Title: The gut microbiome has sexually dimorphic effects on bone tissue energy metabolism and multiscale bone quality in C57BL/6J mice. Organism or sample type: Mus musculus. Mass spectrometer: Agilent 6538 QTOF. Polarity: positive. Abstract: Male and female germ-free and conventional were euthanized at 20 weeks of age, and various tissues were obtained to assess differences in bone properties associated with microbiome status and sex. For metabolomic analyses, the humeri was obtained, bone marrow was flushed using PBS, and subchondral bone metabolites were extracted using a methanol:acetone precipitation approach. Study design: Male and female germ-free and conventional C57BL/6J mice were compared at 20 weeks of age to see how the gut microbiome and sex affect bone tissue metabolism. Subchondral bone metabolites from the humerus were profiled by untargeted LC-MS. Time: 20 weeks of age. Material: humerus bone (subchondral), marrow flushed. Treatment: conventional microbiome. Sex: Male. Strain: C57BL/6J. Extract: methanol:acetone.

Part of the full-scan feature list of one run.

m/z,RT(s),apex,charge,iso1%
1013.641,422,1.7e4,-,-
148.529,422,1.6e4,-,-
314.027,422,1.5e4,-,-
523.294,422,1.2e4,-,-
239.234,422,1.2e4,-,-
516.301,422,1.2e4,-,-
596.257,422,1.2e4,-,-
586.228,422,9.8e3,-,-
580.281,422,9.5e3,-,-
275.626,422,9.3e3,-,-
478.320,422,9.1e3,-,-
494.319,424,3.5e4,-,-
124.086,425,4.4e5,-,-
510.383,425,1.2e4,-,-
198.121,425,9.9e3,-,-
508.366,426,3.8e4,1,26
468.303,426,1.8e4,-,-
154.129,426,1.5e4,-,-
220.100,428,2.7e4,-,-
626.342,428,2.2e4,2,54
506.353,429,1.3e4,-,-
124.152,429,8.7e3,-,-
482.353,431,7.7e4,1,29
504.336,431,1.8e4,-,-
118.907,432,1.2e4,-,-
648.352,440,1.2e4,2,71
670.365,451,9.0e3,2,65
188.914,452,1.5e4,-,-
230.884,454,9.0e3,-,-
101.948,455,5.8e4,-,-
214.915,459,1.1e4,-,-
110.067,462,4.2e4,1,10
241.125,462,1.2e4,-,-
109.073,465,1.7e4,-,-
120.933,481,9.1e3,-,-
238.997,482,1.3e4,-,-
124.086,496,3.3e5,-,-
109.940,500,8.6e4,-,-
122.961,500,8.2e4,-,-
113.961,505,1.2e4,-,-
